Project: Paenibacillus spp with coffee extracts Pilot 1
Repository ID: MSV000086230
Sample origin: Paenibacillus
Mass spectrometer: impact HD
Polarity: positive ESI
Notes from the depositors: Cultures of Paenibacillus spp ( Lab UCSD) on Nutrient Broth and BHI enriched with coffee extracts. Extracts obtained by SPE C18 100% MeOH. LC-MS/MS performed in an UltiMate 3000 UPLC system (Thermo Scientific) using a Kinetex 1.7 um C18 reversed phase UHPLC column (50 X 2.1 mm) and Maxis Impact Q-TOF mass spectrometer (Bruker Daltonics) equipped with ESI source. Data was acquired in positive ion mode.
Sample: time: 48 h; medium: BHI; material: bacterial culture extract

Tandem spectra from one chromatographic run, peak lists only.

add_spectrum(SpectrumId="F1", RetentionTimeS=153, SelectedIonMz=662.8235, mass_to_charge=np.array([110.0396, 203.0820, 211.1247, 226.1002, 229.1359, 231.0791, 244.1127, 472.2339, 660.3216, 662.8220]), h=np.array([44, 99, 39, 49, 100, 45, 84, 52, 44, 70]))

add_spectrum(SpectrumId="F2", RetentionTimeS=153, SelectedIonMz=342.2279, mass_to_charge=np.array([70.0263, 86.0607, 183.1264, 211.1237, 229.1362, 230.1392]), h=np.array([47, 25, 35, 4, 100, 8]))

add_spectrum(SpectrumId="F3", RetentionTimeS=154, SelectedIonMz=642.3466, mass_to_charge=np.array([70.0263, 115.0556, 198.1027, 226.1001, 227.1030, 355.1514, 357.1670, 455.2088, 472.2357, 473.2389]), h=np.array([11, 18, 26, 100, 14, 44, 18, 17, 87, 23]))

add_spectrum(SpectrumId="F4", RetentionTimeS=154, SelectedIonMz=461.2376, mass_to_charge=np.array([70.0264, 101.0378, 104.0201, 157.0716, 158.0746, 183.1262, 205.0800, 223.1364, 229.1364, 230.1394]), h=np.array([15, 6, 4, 48, 4, 5, 21, 3, 100, 13]))

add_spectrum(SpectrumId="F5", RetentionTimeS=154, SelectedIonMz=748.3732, mass_to_charge=np.array([217.1142, 226.1366, 233.0779, 244.1487, 245.1117, 245.1519, 261.0750, 488.2830, 489.2860, 748.3728]), h=np.array([24, 12, 13, 100, 13, 13, 23, 36, 11, 70]))

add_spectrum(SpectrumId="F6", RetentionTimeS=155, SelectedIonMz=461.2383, mass_to_charge=np.array([70.0262, 110.0395, 157.0717, 178.1106, 183.1267, 205.0801, 223.1366, 229.1363, 230.1396, 251.1336]), h=np.array([19, 24, 49, 11, 8, 21, 24, 100, 13, 14]))

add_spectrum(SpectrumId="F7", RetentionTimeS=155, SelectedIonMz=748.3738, mass_to_charge=np.array([217.1144, 226.1366, 233.0777, 244.1488, 245.1119, 245.1521, 261.0748, 488.2832, 489.2863, 748.3729]), h=np.array([25, 13, 13, 100, 14, 13, 24, 34, 11, 65]))

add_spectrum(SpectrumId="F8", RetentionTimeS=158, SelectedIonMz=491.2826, mass_to_charge=np.array([70.0263, 136.0477, 137.0510, 183.1268, 211.1243, 229.1366, 230.1397, 233.1106, 235.1264, 261.1077]), h=np.array([16, 54, 5, 9, 6, 100, 15, 9, 16, 4]))

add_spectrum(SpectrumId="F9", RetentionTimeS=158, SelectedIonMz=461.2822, mass_to_charge=np.array([70.0264, 86.0608, 110.0396, 120.0503, 178.1110, 183.1266, 223.1367, 229.1366, 251.1338, 263.1232]), h=np.array([18, 17, 100, 16, 41, 22, 95, 23, 48, 21]))

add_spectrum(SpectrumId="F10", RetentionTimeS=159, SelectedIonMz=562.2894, mass_to_charge=np.array([70.0264, 104.0201, 130.0574, 141.0384, 175.0843, 185.0697, 203.0820, 229.1365, 230.1396, 360.1857]), h=np.array([7, 12, 7, 4, 11, 22, 12, 100, 14, 6]))

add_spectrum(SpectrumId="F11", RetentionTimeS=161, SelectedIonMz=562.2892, mass_to_charge=np.array([70.0262, 104.0199, 130.0573, 171.0527, 175.0843, 185.0697, 203.0821, 229.1364, 230.1396, 360.1858]), h=np.array([9, 12, 6, 7, 11, 21, 13, 100, 15, 7]))

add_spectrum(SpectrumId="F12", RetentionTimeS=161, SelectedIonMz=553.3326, mass_to_charge=np.array([70.0263, 183.1266, 211.1241, 212.0833, 229.1365, 230.1397, 309.1337, 325.1755, 440.2444, 553.3323]), h=np.array([11, 15, 15, 40, 100, 15, 17, 18, 17, 19]))

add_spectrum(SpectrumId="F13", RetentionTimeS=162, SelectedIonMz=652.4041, mass_to_charge=np.array([147.0497, 169.1095, 185.1425, 197.1074, 213.1401, 227.0846, 244.1122, 245.1131, 310.2000, 440.2443]), h=np.array([14, 20, 8, 12, 14, 5, 100, 14, 15, 10]))

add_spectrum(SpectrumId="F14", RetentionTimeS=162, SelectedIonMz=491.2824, mass_to_charge=np.array([70.0263, 120.0504, 136.0476, 183.1267, 199.0868, 227.0843, 229.1364, 230.1395, 235.1261, 344.1711]), h=np.array([21, 11, 54, 7, 8, 11, 100, 14, 16, 8]))

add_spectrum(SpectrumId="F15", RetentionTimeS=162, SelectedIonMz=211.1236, mass_to_charge=np.array([70.0263, 72.0062, 98.0263, 114.0602, 138.0999, 153.0396, 154.0476, 155.1280, 183.1264, 211.1241]), h=np.array([76, 18, 44, 45, 100, 14, 71, 14, 32, 92]))

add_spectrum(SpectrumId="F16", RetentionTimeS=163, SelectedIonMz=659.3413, mass_to_charge=np.array([70.0263, 171.0890, 217.1143, 218.1174, 245.0968, 246.1003, 268.1503, 392.1739, 489.2304, 490.2336]), h=np.array([6, 4, 23, 4, 100, 13, 9, 6, 14, 4]))

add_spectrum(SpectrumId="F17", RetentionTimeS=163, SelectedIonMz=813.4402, mass_to_charge=np.array([183.1268, 211.1241, 217.0992, 229.1367, 294.1678, 312.1797, 318.1541, 528.2999, 529.3033, 597.3239]), h=np.array([32, 41, 55, 24, 23, 100, 49, 95, 27, 55]))

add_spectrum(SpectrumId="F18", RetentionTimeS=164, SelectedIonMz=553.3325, mass_to_charge=np.array([70.0262, 86.0603, 129.0732, 155.0560, 183.1266, 211.1244, 212.0834, 226.1005, 229.1363, 357.2030]), h=np.array([32, 22, 23, 21, 31, 24, 37, 28, 100, 23]))

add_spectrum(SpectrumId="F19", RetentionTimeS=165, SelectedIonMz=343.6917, mass_to_charge=np.array([70.0263, 112.0554, 155.0557, 157.0828, 169.0843, 186.1125, 197.0820, 214.1103, 229.1363, 311.1704]), h=np.array([53, 27, 22, 17, 54, 23, 40, 100, 46, 20]))

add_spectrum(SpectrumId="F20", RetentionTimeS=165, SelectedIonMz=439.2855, mass_to_charge=np.array([70.0261, 86.0607, 98.0264, 126.0256, 183.1263, 211.1238, 229.1362, 230.1395, 326.1959, 327.1988]), h=np.array([21, 12, 7, 8, 30, 14, 100, 13, 49, 10]))

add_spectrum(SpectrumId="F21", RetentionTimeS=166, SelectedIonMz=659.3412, mass_to_charge=np.array([70.0263, 171.0887, 217.1141, 218.1178, 245.0969, 246.1000, 268.1505, 392.1738, 489.2302, 490.2335]), h=np.array([6, 4, 24, 4, 100, 13, 9, 6, 12, 4]))

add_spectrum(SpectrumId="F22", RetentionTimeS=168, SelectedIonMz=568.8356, mass_to_charge=np.array([70.0263, 129.0732, 133.0322, 213.0674, 226.1003, 230.0953, 231.0982, 339.1924, 468.2412, 469.2442]), h=np.array([7, 6, 6, 14, 21, 100, 12, 14, 26, 7]))

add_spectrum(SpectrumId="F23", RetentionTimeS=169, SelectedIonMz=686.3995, mass_to_charge=np.array([197.0824, 215.1196, 229.1367, 231.0795, 243.1170, 244.1200, 356.2086, 573.3136, 669.3740, 686.4005]), h=np.array([7, 11, 13, 27, 54, 7, 26, 12, 13, 100]))

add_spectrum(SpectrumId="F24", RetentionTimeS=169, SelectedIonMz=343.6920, mass_to_charge=np.array([70.0263, 112.0553, 155.0559, 157.0829, 169.0842, 186.1125, 197.0823, 214.1103, 229.1363, 311.1706]), h=np.array([54, 29, 22, 18, 54, 24, 38, 100, 45, 19]))

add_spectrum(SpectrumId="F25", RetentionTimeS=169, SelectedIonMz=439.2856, mass_to_charge=np.array([70.0263, 86.0606, 116.0397, 183.1266, 184.1298, 211.1242, 212.1275, 229.1364, 324.2166, 326.1960]), h=np.array([16, 12, 17, 100, 13, 77, 10, 17, 8, 7]))

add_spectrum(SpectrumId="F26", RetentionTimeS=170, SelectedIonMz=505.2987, mass_to_charge=np.array([70.0263, 86.0607, 136.0476, 137.0507, 183.1266, 229.1364, 230.1394, 249.1430]), h=np.array([12, 6, 38, 4, 6, 100, 15, 14]))

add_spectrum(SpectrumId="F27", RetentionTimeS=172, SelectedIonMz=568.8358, mass_to_charge=np.array([70.0264, 129.0733, 213.0673, 226.1003, 230.0953, 231.0795, 232.0826, 339.1925, 468.2410, 469.2433]), h=np.array([9, 8, 7, 25, 43, 100, 10, 18, 32, 9]))

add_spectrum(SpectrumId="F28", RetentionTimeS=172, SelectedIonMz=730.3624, mass_to_charge=np.array([70.0264, 129.0733, 147.0862, 217.1144, 226.1367, 244.1488, 245.1518, 340.1223, 488.2831, 730.3625]), h=np.array([9, 8, 11, 26, 16, 100, 14, 21, 14, 84]))

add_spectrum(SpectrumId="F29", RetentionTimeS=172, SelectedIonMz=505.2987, mass_to_charge=np.array([70.0263, 86.0602, 110.0398, 120.0508, 129.0728, 136.0476, 183.1266, 229.1362, 230.1391, 249.1429]), h=np.array([18, 10, 5, 6, 5, 44, 9, 100, 14, 14]))

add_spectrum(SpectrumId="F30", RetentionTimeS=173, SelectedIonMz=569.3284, mass_to_charge=np.array([70.0263, 129.0732, 198.1028, 226.1001, 230.0953, 231.0795, 232.0826, 339.1923, 468.2410, 469.2437]), h=np.array([8, 6, 4, 21, 10, 100, 12, 14, 25, 7]))

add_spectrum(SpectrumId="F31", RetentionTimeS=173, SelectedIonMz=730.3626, mass_to_charge=np.array([70.0262, 129.0732, 147.0862, 217.1144, 226.1368, 244.1487, 245.1516, 340.1223, 488.2831, 730.3621]), h=np.array([9, 9, 12, 26, 17, 100, 14, 20, 13, 82]))

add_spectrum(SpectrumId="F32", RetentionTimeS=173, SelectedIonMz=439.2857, mass_to_charge=np.array([70.0264, 86.0607, 116.0397, 183.1267, 184.1299, 211.1243, 212.1273, 229.1366, 324.2168, 326.1957]), h=np.array([19, 16, 19, 100, 13, 74, 10, 15, 7, 7]))

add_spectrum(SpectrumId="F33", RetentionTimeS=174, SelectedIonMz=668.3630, mass_to_charge=np.array([70.0262, 120.0507, 184.0858, 212.0831, 229.1367, 230.1398, 244.1123, 336.1450, 341.1719, 440.2444]), h=np.array([13, 12, 11, 52, 100, 14, 30, 10, 30, 29]))

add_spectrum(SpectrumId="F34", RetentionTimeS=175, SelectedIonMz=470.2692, mass_to_charge=np.array([70.0263, 127.0573, 155.0557, 183.1265, 229.1364, 230.1394, 342.1924, 342.6939, 410.2444, 467.2684]), h=np.array([20, 13, 23, 8, 100, 13, 14, 6, 17, 10]))

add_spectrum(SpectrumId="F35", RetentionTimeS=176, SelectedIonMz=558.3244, mass_to_charge=np.array([70.0263, 136.0477, 155.0559, 217.1143, 244.1487, 263.1237, 264.1272, 337.2129, 360.1826, 361.1857]), h=np.array([12, 24, 9, 14, 11, 100, 18, 14, 86, 23]))

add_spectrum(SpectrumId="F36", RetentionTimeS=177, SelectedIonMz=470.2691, mass_to_charge=np.array([70.0263, 120.0504, 155.0557, 183.1268, 217.1142, 229.1364, 230.1394, 245.1115, 376.2145, 410.2437]), h=np.array([14, 6, 7, 6, 26, 100, 11, 8, 5, 4]))

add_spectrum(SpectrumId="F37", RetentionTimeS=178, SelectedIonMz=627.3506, mass_to_charge=np.array([155.0558, 217.1142, 229.1364, 230.1397, 245.1115, 286.1624, 383.2205, 384.2234, 530.2949, 627.3505]), h=np.array([30, 27, 100, 14, 20, 43, 95, 23, 10, 15]))

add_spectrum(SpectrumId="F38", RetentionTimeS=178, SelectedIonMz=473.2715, mass_to_charge=np.array([70.0263, 86.0605, 120.0501, 183.1264, 217.1140, 218.1171, 229.1362, 230.1394, 245.1112, 376.2145]), h=np.array([23, 4, 13, 13, 38, 7, 100, 15, 9, 5]))

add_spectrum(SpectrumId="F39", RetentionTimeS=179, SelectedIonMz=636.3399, mass_to_charge=np.array([120.0505, 136.0477, 233.1107, 233.1478, 234.1138, 261.1078, 261.1445, 262.1111, 279.1199, 376.1781]), h=np.array([16, 10, 100, 12, 16, 62, 11, 11, 18, 25]))

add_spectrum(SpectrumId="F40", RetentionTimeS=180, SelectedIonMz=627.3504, mass_to_charge=np.array([155.0559, 217.1144, 229.1365, 230.1396, 245.1116, 286.1623, 302.1569, 383.2206, 384.2238, 627.3500]), h=np.array([33, 33, 100, 14, 25, 42, 13, 89, 21, 15]))

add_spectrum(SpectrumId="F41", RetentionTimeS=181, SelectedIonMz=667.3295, mass_to_charge=np.array([116.0397, 167.0572, 185.0696, 217.1143, 226.1366, 227.0843, 233.0776, 244.1114, 245.1103, 341.1711]), h=np.array([85, 26, 51, 74, 51, 100, 68, 30, 49, 32]))

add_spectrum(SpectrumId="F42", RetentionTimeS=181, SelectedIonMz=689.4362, mass_to_charge=np.array([183.1267, 211.1244, 223.1364, 229.1365, 251.1339, 331.1506, 364.1774, 428.2076, 439.2855, 689.4357]), h=np.array([25, 28, 36, 100, 46, 29, 35, 58, 21, 25]))

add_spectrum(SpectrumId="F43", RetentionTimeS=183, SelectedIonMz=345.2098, mass_to_charge=np.array([70.0263, 110.0395, 116.0395, 166.0364, 178.1109, 223.1366, 229.1363, 234.1061, 251.1339, 252.1368]), h=np.array([25, 98, 21, 20, 37, 97, 28, 13, 100, 13]))

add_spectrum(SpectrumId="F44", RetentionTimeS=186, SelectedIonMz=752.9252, mass_to_charge=np.array([215.1196, 226.1002, 316.1749, 340.1513, 453.2407, 635.3513, 636.3424, 638.3510, 653.3623, 654.3648]), h=np.array([100, 20, 14, 38, 37, 18, 14, 27, 40, 16]))

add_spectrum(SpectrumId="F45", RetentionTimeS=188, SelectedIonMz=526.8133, mass_to_charge=np.array([70.0263, 86.0607, 155.0560, 169.1094, 183.1270, 229.1365, 230.1398, 313.6805, 441.7574, 523.3334]), h=np.array([14, 9, 7, 7, 7, 100, 14, 8, 9, 6]))

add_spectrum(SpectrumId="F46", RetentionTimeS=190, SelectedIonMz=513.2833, mass_to_charge=np.array([70.0262, 120.0505, 171.1253, 217.1144, 245.0975, 246.1011, 342.1711, 427.2646, 455.2606, 472.2879]), h=np.array([11, 15, 31, 15, 100, 13, 31, 15, 33, 16]))

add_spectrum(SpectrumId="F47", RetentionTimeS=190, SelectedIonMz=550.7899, mass_to_charge=np.array([136.0477, 155.0559, 183.1268, 213.0672, 217.1143, 230.0955, 235.1265, 252.1179, 337.2131, 365.2091]), h=np.array([23, 17, 19, 17, 16, 100, 18, 13, 39, 25]))

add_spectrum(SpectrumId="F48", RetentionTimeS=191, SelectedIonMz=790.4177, mass_to_charge=np.array([155.0559, 229.1366, 233.1107, 261.1079, 286.1625, 383.2209, 384.2241, 408.1851, 530.2948, 790.4177]), h=np.array([12, 63, 17, 21, 29, 100, 22, 10, 16, 83]))

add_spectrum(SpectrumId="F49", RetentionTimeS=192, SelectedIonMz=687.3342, mass_to_charge=np.array([70.0264, 212.0832, 217.0627, 229.1364, 230.1395, 331.1504, 428.2081, 440.2443, 534.2181, 685.3686]), h=np.array([8, 17, 21, 100, 13, 8, 19, 20, 16, 17]))

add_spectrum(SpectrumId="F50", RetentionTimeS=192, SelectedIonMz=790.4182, mass_to_charge=np.array([155.0560, 229.1367, 233.1108, 261.1082, 286.1626, 383.2211, 384.2241, 408.1849, 530.2955, 790.4175]), h=np.array([13, 63, 17, 20, 29, 100, 23, 10, 16, 84]))

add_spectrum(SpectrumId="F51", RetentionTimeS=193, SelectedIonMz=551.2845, mass_to_charge=np.array([70.0263, 136.0477, 155.0558, 183.1267, 217.1140, 231.0795, 232.0826, 235.1262, 337.2128, 365.2094]), h=np.array([12, 21, 16, 20, 15, 100, 12, 18, 39, 25]))

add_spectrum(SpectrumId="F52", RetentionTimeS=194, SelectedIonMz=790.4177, mass_to_charge=np.array([120.0503, 155.0558, 229.1366, 233.1108, 261.1079, 286.1623, 383.2208, 384.2242, 530.2952, 790.4175]), h=np.array([11, 14, 72, 18, 22, 31, 100, 23, 17, 75]))

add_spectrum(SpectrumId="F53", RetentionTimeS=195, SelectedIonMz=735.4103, mass_to_charge=np.array([136.0476, 185.1428, 213.1036, 213.1402, 217.1144, 245.1115, 261.1076, 263.1235, 360.1824, 523.2530]), h=np.array([31, 24, 98, 26, 84, 100, 22, 30, 74, 26]))

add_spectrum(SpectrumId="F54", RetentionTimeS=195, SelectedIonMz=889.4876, mass_to_charge=np.array([217.1144, 229.1367, 245.1117, 263.1237, 286.1627, 383.2211, 384.2240, 627.3508, 628.3537, 889.4877]), h=np.array([10, 30, 11, 9, 13, 100, 22, 39, 15, 24]))

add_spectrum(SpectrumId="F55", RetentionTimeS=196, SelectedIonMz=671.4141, mass_to_charge=np.array([120.0505, 217.1146, 245.1119, 279.1564, 342.1711, 360.1827, 376.2150, 377.2184, 473.2721, 474.2749]), h=np.array([7, 12, 15, 12, 6, 9, 28, 7, 100, 37]))

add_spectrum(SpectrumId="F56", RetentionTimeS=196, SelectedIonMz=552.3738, mass_to_charge=np.array([70.0263, 86.0607, 183.1266, 211.1243, 212.1275, 229.1364, 230.1398, 231.0795, 324.2164, 552.3737]), h=np.array([12, 7, 43, 48, 7, 100, 14, 8, 9, 7]))

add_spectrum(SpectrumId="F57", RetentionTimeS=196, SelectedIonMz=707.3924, mass_to_charge=np.array([116.0396, 183.1262, 186.1015, 211.1247, 214.0988, 229.1369, 326.1961, 543.3016, 600.8334, 601.3358]), h=np.array([32, 21, 100, 33, 29, 29, 19, 23, 39, 26]))

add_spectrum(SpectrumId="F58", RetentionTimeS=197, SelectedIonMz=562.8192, mass_to_charge=np.array([171.1254, 199.0868, 227.0842, 229.0999, 245.1113, 342.1710, 344.1715, 427.2647, 455.2606, 472.2878]), h=np.array([84, 64, 83, 31, 39, 60, 100, 31, 83, 45]))

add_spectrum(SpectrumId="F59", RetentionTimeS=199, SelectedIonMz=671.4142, mass_to_charge=np.array([120.0505, 217.1144, 245.1117, 279.1564, 342.1713, 360.1828, 376.2148, 377.2183, 473.2717, 474.2748]), h=np.array([6, 11, 13, 10, 5, 8, 24, 6, 100, 31]))

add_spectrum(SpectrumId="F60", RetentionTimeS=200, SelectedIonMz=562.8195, mass_to_charge=np.array([171.1253, 199.0867, 227.0841, 229.1000, 245.1093, 342.1712, 344.1715, 427.2648, 455.2607, 472.2878]), h=np.array([85, 65, 83, 33, 43, 61, 100, 32, 85, 47]))

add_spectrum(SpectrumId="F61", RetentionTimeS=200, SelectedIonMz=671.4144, mass_to_charge=np.array([120.0505, 217.1142, 245.1118, 279.1562, 342.1711, 360.1825, 376.2150, 377.2181, 473.2717, 474.2749]), h=np.array([7, 11, 13, 10, 5, 8, 23, 5, 100, 30]))

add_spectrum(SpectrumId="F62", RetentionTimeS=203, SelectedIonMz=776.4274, mass_to_charge=np.array([230.0953, 245.0965, 246.0998, 296.1838, 331.1500, 583.3235, 584.3258, 707.4108, 725.4219, 726.4242]), h=np.array([16, 100, 13, 13, 11, 35, 13, 15, 27, 11]))

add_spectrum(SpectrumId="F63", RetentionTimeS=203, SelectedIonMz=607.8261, mass_to_charge=np.array([70.0263, 169.1093, 197.1075, 231.0796, 245.0968, 296.1841, 337.2125, 342.1712, 455.2613, 583.3229]), h=np.array([11, 11, 18, 48, 100, 23, 12, 14, 13, 22]))

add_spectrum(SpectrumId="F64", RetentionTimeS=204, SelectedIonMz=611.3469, mass_to_charge=np.array([169.1095, 197.1073, 245.0966, 246.0997, 296.1839, 342.1710, 395.2577, 455.2600, 583.3231, 584.3265]), h=np.array([11, 18, 100, 13, 22, 13, 11, 13, 21, 8]))

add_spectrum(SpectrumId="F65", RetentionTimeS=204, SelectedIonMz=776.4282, mass_to_charge=np.array([229.1367, 230.0954, 245.0964, 246.0991, 296.1841, 331.1502, 583.3232, 584.3254, 707.4103, 725.4217]), h=np.array([10, 17, 100, 13, 13, 13, 31, 12, 12, 21]))

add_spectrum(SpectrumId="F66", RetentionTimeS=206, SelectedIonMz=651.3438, mass_to_charge=np.array([70.0262, 183.1265, 201.1026, 211.1240, 217.1134, 229.1368, 231.0798, 244.1121, 245.1116, 365.2091]), h=np.array([40, 48, 33, 44, 32, 89, 89, 100, 43, 30]))

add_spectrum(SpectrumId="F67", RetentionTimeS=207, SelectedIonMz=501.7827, mass_to_charge=np.array([70.0264, 136.0476, 155.0560, 185.1426, 213.1399, 217.1142, 229.1365, 245.1118, 286.1624, 383.2209]), h=np.array([17, 36, 28, 48, 27, 37, 100, 29, 26, 38]))

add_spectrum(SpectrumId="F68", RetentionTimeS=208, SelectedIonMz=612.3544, mass_to_charge=np.array([171.1250, 199.0869, 199.1231, 227.0841, 245.0986, 342.1709, 344.1711, 455.2608, 583.3231, 584.3257]), h=np.array([69, 33, 100, 56, 49, 36, 88, 38, 74, 27]))

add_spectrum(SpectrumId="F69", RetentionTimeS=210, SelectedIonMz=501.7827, mass_to_charge=np.array([70.0261, 136.0481, 155.0558, 185.1425, 213.1403, 217.1143, 229.1363, 245.1116, 286.1614, 383.2211]), h=np.array([25, 31, 26, 39, 19, 30, 100, 27, 18, 29]))

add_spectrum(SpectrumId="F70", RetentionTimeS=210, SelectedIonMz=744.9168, mass_to_charge=np.array([169.1095, 197.1072, 229.1365, 230.1397, 338.1242, 409.2014, 437.1975, 438.2002, 550.2856, 686.4003]), h=np.array([67, 16, 100, 14, 46, 45, 66, 18, 17, 13]))

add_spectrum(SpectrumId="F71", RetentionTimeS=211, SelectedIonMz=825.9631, mass_to_charge=np.array([227.0843, 230.0949, 244.1126, 296.1836, 344.1715, 345.1745, 360.1823, 583.3232, 707.4108, 725.4210]), h=np.array([32, 25, 24, 24, 100, 19, 23, 52, 22, 38]))

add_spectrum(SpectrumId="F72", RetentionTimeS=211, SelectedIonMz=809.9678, mass_to_charge=np.array([200.1187, 263.1237, 264.1266, 360.1824, 361.1857, 362.1878, 459.2554, 638.3521]), h=np.array([4, 27, 5, 100, 25, 3, 3, 6]))

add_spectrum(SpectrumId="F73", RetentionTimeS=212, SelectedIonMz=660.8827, mass_to_charge=np.array([197.1074, 199.0867, 227.0843, 229.0998, 296.1841, 342.1716, 344.1714, 345.1744, 455.2608, 583.3238]), h=np.array([33, 29, 57, 21, 41, 22, 100, 19, 21, 38]))

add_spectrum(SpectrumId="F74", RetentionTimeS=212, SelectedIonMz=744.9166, mass_to_charge=np.array([70.0262, 169.1096, 197.1077, 229.1366, 230.1398, 338.1246, 409.2017, 437.1974, 438.2010, 550.2863]), h=np.array([11, 66, 16, 100, 14, 42, 41, 58, 14, 13]))

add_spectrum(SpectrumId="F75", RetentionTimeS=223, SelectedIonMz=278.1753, mass_to_charge=np.array([91.0192, 105.0373, 117.0392, 155.0597, 179.0620, 191.0635, 204.0723, 205.0804, 218.0896, 233.1145]), h=np.array([49, 52, 62, 38, 36, 100, 38, 58, 70, 69]))

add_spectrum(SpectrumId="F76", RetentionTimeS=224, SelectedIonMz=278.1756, mass_to_charge=np.array([91.0191, 105.0373, 117.0389, 155.0597, 179.0618, 191.0636, 203.0648, 205.0800, 218.0897, 233.1140]), h=np.array([47, 57, 69, 37, 38, 100, 37, 54, 69, 60]))

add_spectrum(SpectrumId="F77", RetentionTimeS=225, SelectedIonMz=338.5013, mass_to_charge=np.array([70.0264, 84.0445, 110.0394, 120.0502, 129.0729, 130.0573, 147.0861, 217.1138, 244.1480, 266.1461]), h=np.array([25, 19, 100, 18, 31, 18, 25, 20, 50, 13]))

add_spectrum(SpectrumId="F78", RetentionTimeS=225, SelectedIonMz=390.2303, mass_to_charge=np.array([70.0254, 110.0392, 120.0501, 129.0733, 130.0355, 132.0518, 188.1217, 231.1307, 245.1467, 277.1385]), h=np.array([16, 29, 45, 17, 18, 66, 100, 25, 19, 51]))

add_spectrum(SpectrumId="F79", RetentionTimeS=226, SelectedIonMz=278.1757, mass_to_charge=np.array([91.0190, 105.0371, 117.0391, 155.0593, 191.0636, 203.0647, 204.0717, 205.0802, 218.0896, 233.1146]), h=np.array([50, 52, 61, 36, 100, 37, 36, 54, 67, 59]))

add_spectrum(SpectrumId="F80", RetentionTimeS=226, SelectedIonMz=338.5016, mass_to_charge=np.array([70.0263, 84.0446, 110.0393, 120.0503, 129.0725, 130.0573, 147.0860, 217.1136, 244.1490, 266.1461]), h=np.array([20, 23, 100, 21, 32, 16, 29, 14, 54, 13]))

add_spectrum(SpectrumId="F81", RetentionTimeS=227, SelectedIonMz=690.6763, mass_to_charge=np.array([120.0506, 195.0917, 226.1003, 229.1365, 269.0919, 323.1596, 331.1500, 428.2070, 429.2096, 673.3443]), h=np.array([25, 19, 25, 30, 20, 28, 36, 100, 23, 21]))

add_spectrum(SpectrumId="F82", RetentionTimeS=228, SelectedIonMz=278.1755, mass_to_charge=np.array([91.0194, 105.0373, 117.0390, 155.0597, 191.0635, 203.0651, 204.0717, 205.0802, 218.0896, 233.1141]), h=np.array([44, 50, 64, 35, 100, 35, 35, 50, 67, 53]))

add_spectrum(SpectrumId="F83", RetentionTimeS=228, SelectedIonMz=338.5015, mass_to_charge=np.array([70.0261, 84.0446, 110.0395, 120.0503, 129.0732, 130.0568, 147.0864, 217.1134, 244.1484, 266.1456]), h=np.array([20, 21, 100, 17, 30, 18, 28, 16, 55, 12]))

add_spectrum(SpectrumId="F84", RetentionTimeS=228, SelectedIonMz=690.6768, mass_to_charge=np.array([120.0502, 195.0918, 226.1005, 229.1356, 269.0909, 323.1590, 331.1500, 428.2080, 429.2099, 673.3445]), h=np.array([29, 17, 22, 28, 23, 28, 43, 100, 24, 18]))

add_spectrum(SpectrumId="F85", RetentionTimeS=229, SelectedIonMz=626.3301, mass_to_charge=np.array([70.0261, 183.1266, 211.1240, 229.1363, 273.1197, 301.1168, 541.0062, 622.0293, 623.0316, 624.0352]), h=np.array([8, 21, 14, 13, 26, 14, 12, 7, 100, 25]))

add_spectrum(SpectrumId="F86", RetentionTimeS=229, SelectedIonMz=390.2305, mass_to_charge=np.array([105.0373, 120.0505, 130.0365, 132.0520, 133.0556, 188.1213, 189.1246, 231.1306, 245.1481, 277.1399]), h=np.array([8, 30, 8, 67, 8, 100, 15, 21, 15, 40]))

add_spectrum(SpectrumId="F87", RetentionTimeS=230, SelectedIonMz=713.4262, mass_to_charge=np.array([120.0504, 217.1143, 229.1359, 245.1104, 279.1559, 342.1703, 360.1814, 376.2148, 473.2713, 474.2740]), h=np.array([9, 11, 8, 15, 11, 8, 8, 25, 100, 32]))

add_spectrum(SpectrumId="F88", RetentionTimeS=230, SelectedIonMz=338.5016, mass_to_charge=np.array([70.0264, 84.0441, 110.0394, 120.0503, 129.0732, 130.0571, 147.0859, 217.1124, 244.1485, 266.1461]), h=np.array([23, 23, 100, 19, 30, 22, 31, 19, 57, 11]))

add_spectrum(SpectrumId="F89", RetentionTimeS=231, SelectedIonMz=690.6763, mass_to_charge=np.array([120.0506, 226.0997, 229.1368, 269.0910, 323.1598, 331.1497, 428.2076, 429.2089, 485.2334, 673.3434]), h=np.array([23, 18, 25, 22, 27, 39, 100, 25, 17, 21]))

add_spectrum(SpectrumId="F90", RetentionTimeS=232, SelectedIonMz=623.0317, mass_to_charge=np.array([331.9425, 393.9633, 413.9702, 415.9654, 455.9821, 475.9890, 477.9851, 540.0039, 558.0141, 623.0316]), h=np.array([14, 24, 16, 14, 20, 25, 41, 99, 34, 100]))

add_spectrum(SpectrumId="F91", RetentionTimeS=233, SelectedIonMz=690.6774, mass_to_charge=np.array([120.0503, 226.0999, 229.1362, 269.0922, 323.1599, 331.1502, 428.2075, 429.2105, 485.2358, 673.3434]), h=np.array([25, 24, 21, 19, 29, 41, 100, 25, 19, 20]))

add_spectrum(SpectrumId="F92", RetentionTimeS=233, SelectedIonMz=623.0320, mass_to_charge=np.array([331.9430, 393.9629, 413.9703, 415.9652, 455.9828, 475.9894, 477.9855, 540.0035, 558.0140, 623.0316]), h=np.array([12, 23, 15, 13, 21, 22, 37, 100, 32, 95]))

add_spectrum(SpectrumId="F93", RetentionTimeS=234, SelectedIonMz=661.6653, mass_to_charge=np.array([120.0501, 147.0495, 229.1366, 244.1119, 245.1126, 269.0918, 278.1349, 341.1711, 342.1740, 380.1636]), h=np.array([21, 16, 12, 75, 13, 14, 14, 100, 20, 12]))

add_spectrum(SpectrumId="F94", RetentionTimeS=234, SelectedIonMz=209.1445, mass_to_charge=np.array([82.0161, 125.0776, 126.0805, 167.0935, 209.1446]), h=np.array([15, 100, 6, 13, 15]))

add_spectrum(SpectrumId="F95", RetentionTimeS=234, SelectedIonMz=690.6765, mass_to_charge=np.array([120.0502, 226.1001, 229.1357, 269.0918, 323.1594, 331.1498, 380.1611, 428.2070, 429.2100, 673.3434]), h=np.array([27, 27, 21, 21, 29, 41, 18, 100, 27, 18]))

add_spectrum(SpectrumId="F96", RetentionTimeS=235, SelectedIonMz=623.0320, mass_to_charge=np.array([331.9420, 393.9621, 413.9706, 415.9658, 455.9832, 475.9896, 477.9853, 540.0037, 558.0145, 623.0313]), h=np.array([13, 21, 14, 14, 19, 24, 38, 100, 34, 92]))

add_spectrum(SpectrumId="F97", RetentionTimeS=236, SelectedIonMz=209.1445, mass_to_charge=np.array([82.0160, 125.0777, 126.0805, 149.0807, 167.0934, 209.1444]), h=np.array([14, 100, 6, 3, 12, 15]))

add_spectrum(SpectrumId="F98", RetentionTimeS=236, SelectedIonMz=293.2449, mass_to_charge=np.array([136.0714, 150.0883, 151.0966, 152.0998, 178.1235, 193.1481, 194.1515, 293.2445]), h=np.array([14, 8, 50, 5, 5, 100, 12, 13]))

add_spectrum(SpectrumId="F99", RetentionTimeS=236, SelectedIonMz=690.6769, mass_to_charge=np.array([120.0502, 195.0921, 226.1004, 229.1364, 269.0904, 323.1609, 331.1501, 428.2073, 429.2100, 673.3442]), h=np.array([21, 18, 25, 22, 23, 28, 38, 100, 24, 21]))

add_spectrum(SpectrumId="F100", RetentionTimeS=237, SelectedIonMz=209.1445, mass_to_charge=np.array([69.0052, 82.0160, 110.0392, 125.0775, 126.0812, 149.0797, 167.0937, 209.1443]), h=np.array([3, 16, 5, 100, 6, 3, 9, 13]))

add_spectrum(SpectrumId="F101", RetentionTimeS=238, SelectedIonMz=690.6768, mass_to_charge=np.array([120.0505, 195.0908, 226.0999, 229.1361, 269.0908, 323.1589, 331.1503, 428.2076, 429.2104, 673.3420]), h=np.array([28, 18, 22, 19, 21, 26, 37, 100, 25, 18]))

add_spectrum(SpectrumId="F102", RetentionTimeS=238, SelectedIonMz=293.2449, mass_to_charge=np.array([110.0398, 120.0513, 136.0712, 150.0885, 151.0967, 152.0999, 178.1229, 193.1483, 194.1509, 293.2451]), h=np.array([5, 3, 11, 5, 47, 6, 4, 100, 11, 12]))

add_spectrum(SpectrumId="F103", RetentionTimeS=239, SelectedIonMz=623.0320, mass_to_charge=np.array([331.9431, 393.9626, 413.9697, 415.9662, 455.9818, 475.9883, 477.9847, 540.0031, 558.0142, 623.0316]), h=np.array([14, 24, 14, 13, 21, 22, 35, 100, 32, 88]))

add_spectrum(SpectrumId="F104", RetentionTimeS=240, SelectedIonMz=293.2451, mass_to_charge=np.array([110.0393, 120.0508, 136.0713, 137.0769, 150.0893, 151.0965, 178.1229, 193.1482, 194.1519, 293.2460]), h=np.array([7, 6, 11, 4, 5, 45, 5, 100, 11, 12]))

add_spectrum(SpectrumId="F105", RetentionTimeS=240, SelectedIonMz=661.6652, mass_to_charge=np.array([120.0502, 147.0499, 244.1121, 245.1112, 269.0915, 278.1355, 296.1492, 341.1711, 342.1731, 397.1587]), h=np.array([22, 15, 68, 12, 18, 14, 14, 100, 20, 13]))

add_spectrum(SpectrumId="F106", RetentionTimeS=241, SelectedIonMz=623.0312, mass_to_charge=np.array([331.9426, 393.9630, 413.9698, 415.9653, 455.9813, 475.9886, 477.9844, 540.0040, 558.0147, 623.0311]), h=np.array([13, 22, 15, 14, 20, 22, 38, 100, 31, 97]))

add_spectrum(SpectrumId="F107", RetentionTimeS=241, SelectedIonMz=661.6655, mass_to_charge=np.array([120.0502, 147.0486, 244.1119, 245.1110, 269.0906, 278.1347, 296.1470, 341.1710, 342.1729, 485.2365]), h=np.array([21, 12, 74, 12, 17, 15, 12, 100, 20, 11]))

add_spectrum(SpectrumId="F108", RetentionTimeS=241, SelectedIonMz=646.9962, mass_to_charge=np.array([70.0263, 120.0502, 226.0995, 266.1100, 323.1612, 331.1505, 363.1680, 419.7130, 428.2086, 616.8298]), h=np.array([22, 48, 33, 22, 23, 40, 26, 25, 100, 23]))

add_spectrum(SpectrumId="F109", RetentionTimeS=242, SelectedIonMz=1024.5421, mass_to_charge=np.array([245.0961, 295.1520, 314.1746, 392.2100, 511.2883, 539.2837, 540.2875, 583.3224, 652.3707, 653.3752]), h=np.array([40, 74, 21, 75, 41, 100, 30, 56, 67, 26]))

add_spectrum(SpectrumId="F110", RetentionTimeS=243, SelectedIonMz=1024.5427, mass_to_charge=np.array([245.0968, 295.1517, 373.1617, 392.2096, 511.2893, 539.2845, 540.2872, 583.3230, 652.3714, 653.3726]), h=np.array([48, 77, 22, 73, 34, 100, 30, 58, 71, 28]))

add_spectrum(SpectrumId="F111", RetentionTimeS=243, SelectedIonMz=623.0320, mass_to_charge=np.array([331.9432, 393.9636, 413.9702, 415.9658, 455.9822, 475.9903, 477.9851, 540.0035, 558.0148, 623.0311]), h=np.array([13, 20, 15, 13, 17, 19, 37, 100, 34, 96]))

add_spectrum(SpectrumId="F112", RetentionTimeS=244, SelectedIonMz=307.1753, mass_to_charge=np.array([70.0266, 84.0462, 86.0610, 103.0218, 107.0185, 110.0403, 120.0510, 129.0735, 215.0973, 307.1745]), h=np.array([6, 9, 7, 7, 5, 19, 11, 6, 5, 100]))

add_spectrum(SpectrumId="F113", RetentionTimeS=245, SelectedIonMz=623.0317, mass_to_charge=np.array([331.9440, 393.9628, 413.9704, 415.9659, 455.9819, 475.9886, 477.9850, 540.0037, 558.0150, 623.0311]), h=np.array([13, 25, 16, 13, 21, 23, 39, 99, 32, 100]))

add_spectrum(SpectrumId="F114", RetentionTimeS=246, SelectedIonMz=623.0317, mass_to_charge=np.array([331.9418, 393.9623, 413.9695, 415.9655, 455.9819, 475.9890, 477.9847, 540.0031, 558.0146, 623.0309]), h=np.array([12, 23, 14, 14, 21, 22, 36, 100, 33, 96]))

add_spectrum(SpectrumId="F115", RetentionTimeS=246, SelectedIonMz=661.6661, mass_to_charge=np.array([120.0503, 147.0496, 244.1116, 245.1076, 269.0909, 278.1350, 341.1711, 342.1740, 395.2193, 397.1580]), h=np.array([20, 15, 70, 11, 14, 16, 100, 18, 11, 13]))

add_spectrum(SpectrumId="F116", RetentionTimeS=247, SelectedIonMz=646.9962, mass_to_charge=np.array([110.0399, 120.0501, 226.1005, 278.1360, 323.1591, 331.1496, 363.1684, 419.7118, 428.2077, 429.2084]), h=np.array([25, 40, 29, 27, 24, 43, 26, 23, 100, 23]))

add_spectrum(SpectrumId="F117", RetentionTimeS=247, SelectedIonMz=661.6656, mass_to_charge=np.array([120.0503, 147.0494, 244.1116, 245.1122, 269.0916, 278.1349, 341.1714, 342.1734, 380.1634, 397.1572]), h=np.array([24, 14, 74, 14, 19, 15, 100, 21, 13, 14]))

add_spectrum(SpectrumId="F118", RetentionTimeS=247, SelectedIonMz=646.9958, mass_to_charge=np.array([120.0501, 195.0913, 212.1191, 226.0998, 266.1100, 278.1350, 323.1576, 331.1503, 363.1675, 428.2076]), h=np.array([41, 27, 23, 38, 31, 26, 31, 51, 34, 100]))
